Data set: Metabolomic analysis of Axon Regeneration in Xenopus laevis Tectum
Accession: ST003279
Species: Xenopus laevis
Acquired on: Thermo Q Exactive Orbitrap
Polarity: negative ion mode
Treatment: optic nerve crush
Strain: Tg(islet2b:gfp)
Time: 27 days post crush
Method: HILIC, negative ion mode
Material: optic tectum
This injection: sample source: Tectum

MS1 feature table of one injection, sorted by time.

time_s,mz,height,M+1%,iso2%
697,158.8460,2.2e4,-,-
697,174.9555,2.2e4,-,-
697,256.0497,2.1e4,-,-
697,134.8641,2.0e4,-,-
697,195.8105,1.7e4,-,-
697,199.8047,1.3e4,-,-
697,163.8387,1.3e4,-,-
697,187.8606,1.3e4,-,-
697,210.9314,1.1e4,-,-
697,166.8325,1.1e4,-,-
697,188.9713,1.0e4,-,-
697,173.0908,9.6e3,-,-
697,136.8622,8.9e3,-,-
697,170.8326,8.3e3,-,-
697,189.8576,8.2e3,-,-
697,168.8356,7.5e3,-,-
697,258.0468,6.4e3,-,-
697,170.8702,4.9e3,-,-
697,170.9436,4.5e3,-,-
697,169.8733,4.3e3,-,-
697,105.9593,4.2e3,-,-
697,119.9460,4.0e3,-,-
697,189.9311,3.5e3,-,-
697,204.9438,3.4e3,-,-
697,135.9701,2.9e3,-,-
704,174.9555,4.5e4,-,-
704,187.8606,3.4e4,-,-
704,166.8325,3.2e4,-,-
704,84.9500,2.9e4,-,-
704,208.9344,2.8e4,-,-
704,257.8194,2.6e4,-,-
704,180.9725,2.5e4,-,-
704,82.9707,2.3e4,-,-
704,255.8224,2.2e4,-,-
704,170.8702,2.2e4,-,-
704,189.8576,2.0e4,-,-
704,127.0003,1.9e4,-,-
704,190.9280,1.6e4,-,-
704,159.8444,1.5e4,-,-
704,172.8673,1.5e4,-,-
704,164.9266,1.5e4,-,-
704,92.0059,1.5e4,-,-
704,119.0339,1.4e4,-,-
704,204.9438,1.3e4,-,-
704,128.9586,1.1e4,-,-
704,248.9606,1.1e4,-,-
704,92.9268,9.8e3,-,-
704,180.8991,9.4e3,-,-
704,210.9314,9.3e3,-,-
704,170.9436,9.3e3,-,-
704,184.8860,9.3e3,-,-
704,140.9852,8.5e3,-,-
704,242.9435,8.1e3,-,-
704,170.8326,8.1e3,-,-
704,94.9239,7.6e3,-,-
704,202.9871,6.9e3,-,-
704,168.8356,6.8e3,-,-
704,166.9237,6.8e3,-,-
704,189.9311,6.3e3,-,-
704,104.9527,6.2e3,-,-
704,105.9593,6.2e3,-,-
704,232.9147,6.1e3,-,-
704,93.0068,5.5e3,-,-
704,179.9022,5.4e3,-,-
704,186.8831,5.3e3,-,-
704,194.9883,5.3e3,-,-
704,421.2273,5.1e3,-,-
704,154.8977,5.0e3,-,-
704,169.8733,4.9e3,-,-
704,94.9894,4.8e3,-,-
704,126.8800,4.6e3,-,-
704,258.9163,4.5e3,-,-
704,203.9469,4.4e3,-,-
704,130.9564,4.1e3,-,-
704,150.8858,4.0e3,-,-
704,238.9317,3.9e3,-,-
704,218.9596,3.8e3,-,-
704,262.9764,3.8e3,-,-
704,129.9748,3.7e3,-,-
704,172.8296,3.7e3,-,-
704,182.8962,3.6e3,-,-
704,218.9633,3.4e3,-,-
704,156.8948,3.3e3,-,-
704,172.9936,3.0e3,-,-
704,118.9298,2.9e3,-,-
704,196.9466,2.7e3,-,-
704,222.8858,2.7e3,-,-
704,206.9442,2.7e3,-,-
704,324.9472,2.5e3,-,-
704,137.0082,2.3e3,-,-
704,286.9124,2.3e3,-,-
704,128.8771,2.1e3,-,-
704,152.9381,1.9e3,-,-
704,234.9118,1.7e3,-,-
707,134.8639,2.6e4,-,-
707,160.8375,4.0e3,-,-
707,172.9406,2.4e3,-,-
707,162.9022,2.0e3,-,-
707,152.8829,1.8e3,-,-
709,257.8194,4.0e4,-,-
709,255.8223,3.8e4,-,-
709,235.0837,3.5e4,-,-
709,201.8017,2.7e4,-,-
709,258.0468,2.0e4,-,-
709,163.8388,1.5e4,-,-
709,259.8164,1.4e4,-,-
709,193.8152,1.1e4,-,-
709,140.9119,7.7e3,-,-
709,219.8551,7.0e3,-,-
709,257.0531,6.7e3,-,-
709,188.8970,6.0e3,-,-
709,136.8610,5.9e3,-,-
709,256.9196,5.7e3,-,-
709,167.9311,5.4e3,-,-
709,242.9436,5.4e3,-,-
709,135.9701,5.1e3,-,-
709,148.0065,4.5e3,-,-
709,142.9089,4.4e3,-,-
709,146.9651,2.7e3,-,-
709,169.9281,2.5e3,-,-
709,157.8715,2.4e3,-,-
709,298.0968,1.9e3,-,-
711,134.8640,4.1e4,-,-
711,136.8622,1.8e4,-,-
711,180.9725,1.5e4,-,-
711,194.9149,4.2e3,-,-
711,146.9378,2.7e3,-,-
711,206.0126,2.4e3,-,-
711,248.8872,2.3e3,-,-
711,121.9430,2.1e3,-,-
711,116.9275,2.1e3,-,-
712,134.8637,7.7e3,-,-
714,187.8605,4.5e4,-,-
714,255.8223,3.6e4,-,-
714,257.8194,3.5e4,-,-
714,201.8017,3.4e4,-,-
714,189.8576,2.7e4,-,-
714,193.8152,1.2e4,-,-
714,221.8523,9.1e3,-,-
714,219.8552,8.5e3,-,-
714,165.8359,6.8e3,-,-
714,186.1032,5.7e3,-,-
714,155.8734,5.6e3,-,-
714,119.9460,5.3e3,-,-
714,200.1189,5.3e3,-,-
714,191.8547,4.1e3,-,-
714,223.8494,3.7e3,-,-
714,185.8652,3.3e3,-,-
714,164.8387,3.0e3,-,-
714,202.9871,3.0e3,-,-
714,138.8592,2.4e3,-,-
714,159.8780,2.1e3,-,-
714,250.1118,2.0e3,-,-
714,259.0501,2.0e3,-,-
714,307.9611,1.8e3,-,-
716,119.0340,4.8e3,-,-
721,105.0182,2.1e4,-,-
721,212.9789,4.0e3,-,-
721,344.9795,3.9e3,-,-
723,286.0812,9.2e3,-,-
723,162.9817,2.9e3,-,-
725,189.8576,4.5e4,-,-
725,174.9555,3.8e4,-,-
725,134.8651,3.6e4,-,-
725,190.9280,3.6e4,-,-
725,166.8325,3.6e4,-,-
725,170.8702,3.4e4,-,-
725,136.8622,2.5e4,-,-
725,172.8673,2.2e4,-,-
725,127.0003,2.1e4,-,-
725,92.0058,2.0e4,-,-
725,180.8991,1.9e4,-,-
725,201.8017,1.7e4,-,-
725,248.9606,1.7e4,-,-
725,255.8223,1.5e4,-,-
725,257.8194,1.5e4,-,-
725,102.9557,1.4e4,-,-
725,119.0339,1.2e4,-,-
725,205.8394,1.1e4,-,-
725,136.8610,9.1e3,-,-
725,207.8364,9.1e3,-,-
725,164.9266,8.6e3,-,-
725,105.9593,7.9e3,-,-
725,170.9436,7.7e3,-,-
725,93.0067,7.6e3,-,-
725,191.8546,7.5e3,-,-
725,189.9311,7.5e3,-,-
725,107.9927,7.3e3,-,-
725,155.8733,7.2e3,-,-
725,135.9701,7.2e3,-,-
725,194.9882,7.2e3,-,-
725,221.8522,7.1e3,-,-
725,381.1606,6.8e3,19,42
725,92.9268,6.8e3,-,-
725,242.9436,6.8e3,-,-
725,186.1032,6.7e3,-,-
725,219.8551,6.3e3,-,-
725,262.9764,6.3e3,-,-
725,258.9163,6.1e3,-,-
725,170.8326,5.9e3,-,-
